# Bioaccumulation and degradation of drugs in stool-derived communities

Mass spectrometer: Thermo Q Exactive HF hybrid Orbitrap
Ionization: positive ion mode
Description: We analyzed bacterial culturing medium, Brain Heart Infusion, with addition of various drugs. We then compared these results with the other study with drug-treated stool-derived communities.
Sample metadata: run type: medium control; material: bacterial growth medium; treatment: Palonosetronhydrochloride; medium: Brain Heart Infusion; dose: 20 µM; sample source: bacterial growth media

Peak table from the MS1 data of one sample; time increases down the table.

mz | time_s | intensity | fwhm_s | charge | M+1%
164.136 | 161 | 6.2e5 | 23 | - | -
549.228 | 161 | 5.9e5 | 2 | - | -
275.124 | 161 | 5.5e5 | 2 | - | -
86.044 | 161 | 5.2e5 | 2 | - | -
767.357 | 161 | 4.7e5 | 3 | - | -
511.288 | 161 | 4.4e5 | 2 | - | -
498.341 | 161 | 4.2e5 | 2 | - | -
478.230 | 161 | 4.0e5 | 2 | - | -
306.166 | 161 | 4.4e6 | 3 | 1 | 13
157.061 | 161 | 2.0e6 | 2 | - | -
562.254 | 161 | 2.0e6 | 3 | 1 | 27
546.277 | 161 | 1.4e6 | 2 | - | -
268.127 | 161 | 1.4e6 | 3 | - | -
388.136 | 161 | 1.2e6 | 2 | - | -
527.282 | 161 | 1.2e6 | 4 | - | -
74.061 | 161 | 1.1e6 | 2 | - | -
325.149 | 161 | 1.0e6 | 2 | - | -
133.061 | 161 | 1.0e6 | 3 | - | -
195.113 | 161 | 8.4e5 | 3 | - | -
333.141 | 161 | 8.3e5 | 2 | - | -
370.209 | 161 | 6.6e5 | 2 | - | -
242.114 | 161 | 5.3e5 | 3 | - | -
245.097 | 161 | 5.3e5 | 4 | - | -
242.666 | 161 | 5.2e5 | 4 | - | -
266.160 | 161 | 4.8e5 | 2 | - | -
509.245 | 161 | 4.5e5 | 2 | - | -
457.759 | 161 | 4.0e5 | 2 | - | -
465.219 | 161 | 3.9e5 | 2 | - | -
233.150 | 162 | 1.8e6 | 2 | - | -
280.202 | 162 | 1.8e6 | 2 | - | -
271.129 | 162 | 1.7e6 | 2 | - | -
276.138 | 162 | 8.9e5 | 2 | - | -
382.245 | 162 | 8.3e5 | 2 | - | -
589.319 | 162 | 7.8e5 | 3 | - | -
491.283 | 162 | 6.8e5 | 2 | - | -
499.288 | 162 | 6.3e5 | 5 | - | -
61.536 | 162 | 5.4e5 | 3 | - | -
291.155 | 162 | 5.3e5 | 3 | - | -
232.119 | 162 | 5.0e5 | 4 | - | -
857.426 | 162 | 4.7e5 | 2 | - | -
485.272 | 162 | 4.6e5 | 8 | - | -
411.224 | 162 | 4.5e5 | 3 | - | -
615.337 | 162 | 3.7e5 | 4 | - | -
61.537 | 162 | 3.4e5 | 3 | - | -
437.203 | 162 | 4.6e6 | 3 | 1 | 23
497.272 | 162 | 4.1e6 | 2 | 1 | 28
290.171 | 162 | 4.0e6 | 2 | - | -
528.231 | 162 | 2.6e6 | 2 | 1 | 35
423.198 | 162 | 2.0e6 | 3 | - | -
374.204 | 162 | 1.7e6 | 2 | - | -
118.061 | 162 | 1.3e6 | 2 | - | -
363.151 | 162 | 9.1e5 | 2 | - | -
472.240 | 162 | 8.4e5 | 6 | - | -
460.241 | 162 | 6.8e5 | 4 | - | -
508.240 | 162 | 6.5e5 | 4 | - | -
459.245 | 162 | 6.2e5 | 2 | - | -
425.251 | 162 | 4.9e5 | 4 | - | -
458.309 | 162 | 4.8e5 | 11 | - | -
563.304 | 162 | 4.5e5 | 2 | - | -
239.114 | 162 | 4.4e5 | 5 | - | -
210.043 | 162 | 4.1e5 | 2 | - | -
524.247 | 162 | 3.7e5 | 2 | - | -
459.186 | 162 | 3.3e5 | 2 | - | -
83.061 | 162 | 2.7e6 | 2 | - | -
67.289 | 162 | 9.0e5 | 2 | - | -
530.295 | 162 | 8.8e5 | 2 | - | -
360.188 | 162 | 8.2e5 | 3 | - | -
415.219 | 162 | 8.1e5 | 4 | - | -
270.158 | 162 | 7.6e5 | 2 | - | -
418.230 | 162 | 7.3e5 | 4 | - | -
67.291 | 162 | 7.0e5 | 2 | - | -
391.219 | 162 | 6.6e5 | 2 | - | -
199.108 | 162 | 6.4e5 | 4 | - | -
892.447 | 162 | 6.3e5 | 2 | 2 | 99
206.103 | 162 | 6.2e5 | 2 | - | -
565.262 | 162 | 6.2e5 | 3 | - | -
344.135 | 162 | 6.1e5 | 5 | - | -
492.267 | 162 | 6.0e5 | 4 | - | -
529.299 | 162 | 5.8e5 | 3 | - | -
503.283 | 162 | 5.4e5 | 3 | - | -
367.198 | 162 | 4.6e5 | 2 | - | -
236.176 | 162 | 4.0e5 | 2 | - | -
89.060 | 162 | 3.9e5 | 14 | - | -
372.188 | 162 | 3.7e5 | 4 | - | -
528.285 | 162 | 3.5e5 | 2 | - | -
660.357 | 162 | 3.4e5 | 2 | - | -
337.150 | 162 | 3.4e5 | 3 | - | -
315.166 | 163 | 4.5e6 | 2 | - | -
755.394 | 163 | 4.2e6 | 2 | 1 | 40
343.198 | 163 | 2.5e6 | 11 | - | -
214.119 | 163 | 2.2e6 | 2 | - | -
311.124 | 163 | 1.8e6 | 2 | - | -
362.192 | 163 | 1.7e6 | 4 | - | -
278.117 | 163 | 1.7e6 | 2 | - | -
646.342 | 163 | 1.5e6 | 2 | - | -
635.284 | 163 | 1.5e6 | 4 | 1 | 39
84.045 | 163 | 1.5e6 | 2 | - | -
112.051 | 163 | 1.2e6 | 2 | - | -
665.314 | 163 | 1.1e6 | 2 | - | -
121.063 | 163 | 1.0e6 | 2 | - | -
506.234 | 163 | 9.5e5 | 3 | - | -
432.246 | 163 | 9.4e5 | 3 | - | -
377.203 | 163 | 9.2e5 | 5 | - | -
244.166 | 163 | 8.4e5 | 3 | - | -
419.243 | 163 | 8.0e5 | 3 | 1 | 31
385.208 | 163 | 7.9e5 | 3 | - | -
671.352 | 163 | 7.3e5 | 2 | 1 | 49
404.214 | 163 | 6.6e5 | 4 | - | -
606.299 | 163 | 6.3e5 | 2 | - | -
212.103 | 163 | 6.1e5 | 9 | - | -
251.114 | 163 | 5.0e5 | 3 | - | -
148.061 | 163 | 4.9e5 | 2 | - | -
451.267 | 163 | 4.6e5 | 6 | - | -
504.267 | 163 | 4.5e5 | 6 | - | -
336.159 | 163 | 4.4e5 | 2 | - | -
98.060 | 163 | 4.0e5 | 3 | - | -
593.313 | 163 | 4.0e5 | 2 | - | -
777.375 | 163 | 4.0e5 | 2 | - | -
382.161 | 163 | 3.8e5 | 4 | - | -
276.146 | 163 | 3.4e5 | 2 | - | -
466.228 | 163 | 4.5e6 | 3 | 1 | 19
184.072 | 163 | 2.8e6 | 2 | - | -
456.318 | 163 | 2.1e6 | 4 | 1 | 36
381.187 | 163 | 2.0e6 | 3 | - | -
333.177 | 163 | 1.7e6 | 6 | - | -
288.156 | 163 | 1.3e6 | 2 | - | -
373.256 | 163 | 1.2e6 | 2 | - | -
545.236 | 163 | 1.1e6 | 2 | - | -
421.256 | 163 | 9.5e5 | 2 | - | -
513.340 | 163 | 9.5e5 | 2 | - | -
879.457 | 163 | 8.7e5 | 2 | 1 | 47
419.214 | 163 | 8.0e5 | 6 | - | -
260.124 | 163 | 7.7e5 | 2 | - | -
296.124 | 163 | 7.5e5 | 2 | - | -
272.124 | 163 | 6.2e5 | 2 | - | -
474.256 | 163 | 5.6e5 | 11 | - | -
577.335 | 163 | 5.5e5 | 2 | - | -
775.398 | 163 | 5.4e5 | 2 | - | -
259.141 | 163 | 4.8e5 | 2 | - | -
336.179 | 163 | 4.4e5 | 2 | - | -
143.082 | 163 | 4.3e5 | 2 | - | -
461.224 | 163 | 3.9e5 | 3 | - | -
174.088 | 163 | 3.8e5 | 4 | - | -
328.694 | 163 | 3.5e5 | 2 | - | -
111.060 | 163 | 3.5e5 | 3 | - | -
304.151 | 164 | 4.2e6 | 3 | 1 | 17
348.177 | 164 | 3.6e6 | 4 | 1 | 19
95.061 | 164 | 1.9e6 | 2 | - | -
134.081 | 164 | 1.8e6 | 2 | - | -
337.161 | 164 | 1.4e6 | 2 | - | -
422.214 | 164 | 1.2e6 | 4 | - | -
359.193 | 164 | 1.2e6 | 3 | - | -
361.208 | 164 | 1.1e6 | 10 | - | -
152.057 | 164 | 9.8e5 | 2 | - | -
515.283 | 164 | 8.8e5 | 5 | - | -
158.118 | 164 | 7.6e5 | 11 | - | -
413.203 | 164 | 7.2e5 | 2 | - | -
835.418 | 164 | 7.0e5 | 2 | - | -
297.108 | 164 | 6.9e5 | 2 | - | -
290.135 | 164 | 5.4e5 | 2 | - | -
438.235 | 164 | 4.9e5 | 2 | - | -
423.260 | 164 | 4.5e5 | 5 | - | -
557.294 | 164 | 4.4e5 | 4 | - | -
188.092 | 164 | 4.3e5 | 3 | - | -
393.179 | 164 | 4.1e5 | 3 | - | -
229.155 | 164 | 3.9e5 | 4 | - | -
68.364 | 164 | 3.6e5 | 2 | - | -
61.040 | 164 | 3.4e5 | 8 | - | -
430.230 | 164 | 4.4e6 | 3 | 1 | 21
390.187 | 164 | 3.9e6 | 2 | 1 | 16
244.647 | 164 | 2.6e6 | 3 | 2 | 29
571.309 | 164 | 2.4e6 | 2 | 1 | 34
528.267 | 164 | 2.2e6 | 3 | 1 | 29
488.288 | 164 | 1.8e6 | 2 | 1 | 30
662.326 | 164 | 1.7e6 | 3 | 1 | 30
450.256 | 164 | 1.7e6 | 3 | - | -
162.076 | 164 | 1.4e6 | 9 | - | -
458.225 | 164 | 1.1e6 | 3 | - | -
868.405 | 164 | 1.0e6 | 2 | 1 | 40
282.182 | 164 | 7.7e5 | 2 | - | -
318.185 | 164 | 7.0e5 | 7 | - | -
409.220 | 164 | 6.8e5 | 2 | - | -
609.229 | 164 | 5.6e5 | 2 | - | -
274.152 | 164 | 5.3e5 | 6 | - | -
387.151 | 164 | 4.9e5 | 2 | - | -
472.204 | 164 | 4.2e5 | 2 | - | -
445.230 | 164 | 4.0e5 | 3 | - | -
495.258 | 164 | 3.6e5 | 3 | - | -
314.182 | 164 | 3.4e5 | 2 | - | -
376.172 | 164 | 2.7e6 | 5 | - | -
212.176 | 164 | 1.7e6 | 3 | - | -
416.287 | 164 | 1.4e6 | 6 | 1 | 25
559.328 | 164 | 1.0e6 | 4 | 1 | 42
284.197 | 164 | 9.6e5 | 2 | - | -
516.267 | 164 | 9.0e5 | 3 | - | -
385.256 | 164 | 6.9e5 | 8 | - | -
338.135 | 164 | 6.8e5 | 2 | - | -
193.132 | 164 | 6.7e5 | 4 | - | -
471.257 | 164 | 6.7e5 | 4 | - | -
731.420 | 164 | 4.5e5 | 2 | - | -
447.209 | 164 | 3.5e5 | 5 | - | -
300.156 | 164 | 3.4e5 | 5 | - | -
266.187 | 165 | 4.8e6 | 3 | 1 | 14
357.177 | 165 | 3.1e6 | 3 | 1 | 22
91.552 | 165 | 2.3e6 | 3 | - | -
110.072 | 165 | 2.0e6 | 3 | - | -
251.150 | 165 | 1.7e6 | 3 | - | -
91.554 | 165 | 1.6e6 | 3 | - | -
316.151 | 165 | 1.2e6 | 3 | - | -
393.250 | 165 | 9.9e5 | 3 | - | -
284.122 | 165 | 7.0e5 | 2 | - | -
386.204 | 165 | 6.8e5 | 4 | - | -
234.124 | 165 | 6.4e5 | 2 | - | -
354.079 | 165 | 6.1e5 | 2 | - | -
223.156 | 165 | 5.8e5 | 2 | - | -
288.167 | 165 | 5.7e5 | 4 | - | -
224.113 | 165 | 5.4e5 | 4 | - | -
322.143 | 165 | 5.3e5 | 2 | - | -
253.130 | 165 | 4.8e5 | 4 | - | -
406.182 | 165 | 4.7e5 | 2 | - | -
280.167 | 165 | 4.6e5 | 3 | - | -
302.146 | 165 | 4.5e5 | 3 | - | -
567.276 | 165 | 4.0e5 | 2 | - | -
91.803 | 165 | 3.8e5 | 2 | - | -
654.862 | 165 | 3.3e5 | 2 | - | -
310.140 | 165 | 3.3e6 | 2 | - | -
157.097 | 165 | 1.6e6 | 2 | - | -
595.320 | 165 | 1.6e6 | 2 | 1 | 32
129.102 | 165 | 1.4e6 | 3 | - | -
478.230 | 165 | 1.3e6 | 2 | - | -
275.135 | 165 | 1.3e6 | 2 | - | -
375.239 | 165 | 1.2e6 | 2 | - | -
328.198 | 165 | 8.8e5 | 2 | - | -
64.702 | 165 | 7.6e5 | 2 | - | -
430.303 | 165 | 7.4e5 | 10 | - | -
474.329 | 165 | 7.3e5 | 3 | - | -
279.146 | 165 | 7.0e5 | 2 | - | -
295.250 | 165 | 6.9e5 | 2 | - | -
661.287 | 165 | 6.8e5 | 2 | - | -
227.139 | 165 | 5.0e5 | 4 | - | -
638.424 | 165 | 4.9e5 | 3 | - | -
240.171 | 165 | 4.0e5 | 2 | - | -
573.315 | 166 | 2.6e6 | 2 | 1 | 29
360.150 | 166 | 2.5e6 | 2 | - | -
357.250 | 166 | 1.8e6 | 4 | - | -
231.111 | 166 | 1.5e6 | 2 | - | -
263.114 | 166 | 1.4e6 | 2 | - | -
659.337 | 166 | 1.4e6 | 2 | - | -
543.278 | 166 | 1.3e6 | 3 | - | -
459.220 | 166 | 1.2e6 | 2 | - | -
562.273 | 166 | 8.3e5 | 6 | - | -
218.114 | 166 | 8.1e5 | 4 | - | -
326.135 | 166 | 6.7e5 | 2 | - | -
363.188 | 166 | 3.5e5 | 2 | - | -
334.161 | 166 | 4.3e6 | 3 | 1 | 16
374.689 | 166 | 3.4e6 | 2 | - | -
142.098 | 166 | 3.4e6 | 2 | - | -
336.228 | 166 | 3.3e6 | 2 | 1 | 17
375.188 | 166 | 2.7e6 | 6 | 1 | 14
345.250 | 166 | 2.3e6 | 2 | - | -
422.250 | 166 | 1.8e6 | 3 | - | -
557.366 | 166 | 1.4e6 | 3 | 1 | 31
687.333 | 166 | 1.4e6 | 2 | 2 | 86
287.117 | 166 | 1.3e6 | 2 | - | -
179.129 | 166 | 1.1e6 | 4 | - | -
499.259 | 166 | 8.2e5 | 2 | - | -
718.362 | 166 | 6.1e5 | 2 | - | -
254.648 | 166 | 5.7e5 | 2 | - | -
410.158 | 166 | 4.3e5 | 2 | - | -
655.366 | 166 | 3.7e5 | 2 | - | -
761.382 | 166 | 3.7e5 | 2 | - | -
274.176 | 166 | 3.6e5 | 3 | - | -
601.319 | 166 | 3.3e5 | 5 | - | -
465.166 | 166 | 4.2e6 | 2 | 1 | 20
149.027 | 166 | 4.1e6 | 2 | - | -
253.093 | 166 | 2.7e6 | 2 | - | -
368.230 | 166 | 2.7e6 | 2 | - | -
383.204 | 166 | 2.0e6 | 3 | - | -
233.150 | 166 | 1.9e6 | 2 | - | -
188.035 | 166 | 1.4e6 | 2 | - | -
304.162 | 166 | 1.3e6 | 2 | - | -
653.362 | 166 | 1.3e6 | 2 | - | -
357.189 | 166 | 1.2e6 | 2 | - | -
432.208 | 166 | 8.9e5 | 3 | - | -
180.087 | 166 | 8.5e5 | 4 | - | -
341.182 | 166 | 6.3e5 | 6 | - | -
454.194 | 166 | 5.1e5 | 2 | - | -
409.182 | 166 | 4.8e5 | 2 | - | -
369.176 | 166 | 4.4e5 | 6 | - | -
364.162 | 167 | 2.5e6 | 2 | - | -
231.098 | 167 | 1.9e6 | 2 | - | -
274.092 | 167 | 1.5e6 | 9 | - | -
722.318 | 167 | 1.4e6 | 3 | - | -
106.050 | 167 | 1.3e6 | 1 | - | -
170.165 | 167 | 8.5e5 | 2 | - | -
334.144 | 167 | 7.2e5 | 2 | - | -
303.146 | 167 | 7.2e5 | 2 | - | -
167.053 | 167 | 7.0e5 | 2 | - | -
338.146 | 167 | 3.9e5 | 2 | - | -
230.186 | 167 | 4.2e6 | 2 | - | -
340.198 | 167 | 3.8e6 | 3 | 1 | 16
263.106 | 167 | 2.2e6 | 3 | - | -
256.953 | 167 | 1.4e6 | 2 | - | -
502.251 | 167 | 1.3e6 | 2 | - | -
487.217 | 167 | 1.3e6 | 2 | - | -
361.198 | 167 | 1.2e6 | 3 | - | -
265.085 | 167 | 1.1e6 | 3 | - | -
358.254 | 167 | 5.4e5 | 3 | - | -
241.130 | 167 | 5.1e5 | 2 | - | -
126.055 | 167 | 3.6e5 | 15 | - | -
184.073 | 168 | 3.4e6 | 3 | - | -
519.230 | 168 | 2.6e6 | 2 | - | -
389.203 | 168 | 2.5e6 | 3 | - | -
198.124 | 168 | 1.9e6 | 2 | - | -
328.694 | 168 | 1.4e6 | 2 | 2 | 37
64.778 | 168 | 1.2e6 | 3 | - | -
693.249 | 168 | 1.2e6 | 2 | - | -
296.066 | 168 | 8.9e5 | 2 | - | -
98.985 | 168 | 8.6e5 | 2 | - | -
64.779 | 168 | 8.4e5 | 3 | - | -
423.260 | 168 | 7.9e5 | 3 | - | -
543.254 | 168 | 7.8e5 | 2 | - | -
573.288 | 168 | 6.8e5 | 6 | - | -
424.220 | 168 | 5.6e5 | 3 | - | -
574.130 | 168 | 4.9e5 | 2 | - | -
545.308 | 168 | 2.8e6 | 2 | - | -
477.220 | 168 | 2.6e6 | 2 | - | -
656.381 | 168 | 2.5e6 | 3 | 1 | 59
125.000 | 168 | 2.2e6 | 2 | - | -
551.286 | 168 | 1.9e6 | 1 | - | -
259.276 | 168 | 1.5e6 | 2 | - | -
612.301 | 168 | 1.3e6 | 2 | - | -
650.368 | 168 | 1.0e6 | 3 | 2 | 72
327.166 | 168 | 9.0e5 | 6 | - | -
333.166 | 168 | 7.4e5 | 3 | - | -
433.193 | 168 | 7.3e5 | 4 | - | -
467.262 | 168 | 6.3e5 | 4 | - | -
303.155 | 168 | 6.1e5 | 3 | - | -
449.225 | 168 | 6.1e5 | 4 | - | -
456.293 | 168 | 6.0e5 | 4 | - | -
836.928 | 168 | 5.8e5 | 2 | - | -
577.284 | 168 | 4.5e5 | 2 | - | -
359.265 | 168 | 4.0e6 | 6 | 1 | 22
333.192 | 168 | 3.3e6 | 2 | - | -
109.069 | 168 | 2.9e6 | 2 | - | -
252.171 | 168 | 2.3e6 | 3 | - | -
329.182 | 168 | 2.1e6 | 3 | - | -
83.061 | 168 | 1.3e6 | 3 | - | -
780.498 | 168 | 1.2e6 | 2 | - | -
227.103 | 168 | 1.2e6 | 3 | - | -
292.150 | 168 | 1.1e6 | 2 | - | -
440.226 | 168 | 1.0e6 | 2 | - | -
608.296 | 168 | 9.1e5 | 2 | - | -
248.113 | 168 | 7.9e5 | 2 | - | -
442.278 | 168 | 7.5e5 | 6 | - | -
394.128 | 168 | 6.9e5 | 2 | - | -
245.126 | 168 | 6.8e5 | 3 | - | -
61.033 | 168 | 6.7e5 | 2 | - | -
409.245 | 168 | 6.5e5 | 6 | - | -
430.278 | 168 | 5.5e5 | 6 | - | -
241.658 | 168 | 5.2e5 | 5 | - | -
437.251 | 169 | 3.5e6 | 5 | 1 | 26
431.214 | 169 | 2.3e6 | 3 | - | -
274.140 | 169 | 1.3e6 | 5 | - | -
390.198 | 169 | 1.3e6 | 1 | - | -
606.262 | 169 | 1.1e6 | 2 | - | -
61.032 | 169 | 1.0e6 | 2 | - | -
296.160 | 169 | 8.9e5 | 1 | - | -
423.235 | 169 | 7.8e5 | 4 | - | -
660.321 | 169 | 7.3e5 | 2 | - | -
297.108 | 169 | 7.2e5 | 3 | - | -
598.393 | 169 | 6.4e5 | 2 | - | -
136.062 | 169 | 6.3e5 | 5 | - | -
63.203 | 169 | 5.9e5 | 2 | - | -
72.051 | 169 | 5.9e5 | 4 | - | -
98.024 | 169 | 5.9e5 | 2 | - | -
367.172 | 169 | 5.3e5 | 3 | - | -
362.156 | 169 | 2.7e6 | 3 | - | -
319.140 | 169 | 2.2e6 | 2 | - | -
588.299 | 169 | 2.1e6 | 2 | - | -
248.124 | 169 | 1.7e6 | 3 | - | -
192.087 | 169 | 1.6e6 | 3 | - | -
325.043 | 169 | 1.5e6 | 3 | - | -
199.083 | 169 | 1.4e6 | 2 | - | -
531.278 | 169 | 1.2e6 | 2 | - | -
65.049 | 169 | 9.2e5 | 3 | - | -
239.151 | 169 | 9.1e5 | 2 | - | -
504.230 | 169 | 8.8e5 | 2 | - | -
377.203 | 169 | 8.6e5 | 1 | - | -
408.198 | 169 | 8.1e5 | 5 | - | -
72.050 | 169 | 6.7e5 | 5 | - | -
156.077 | 169 | 6.4e5 | 2 | - | -
226.155 | 169 | 6.0e5 | 3 | - | -
70.029 | 169 | 5.2e5 | 3 | - | -
67.290 | 169 | 3.5e5 | 2 | - | -
631.323 | 169 | 4.7e6 | 2 | 1 | 29
385.129 | 169 | 3.2e6 | 2 | - | -
151.079 | 169 | 2.9e6 | 2 | - | -
302.135 | 169 | 1.8e6 | 3 | - | -
149.058 | 169 | 1.8e6 | 2 | - | -
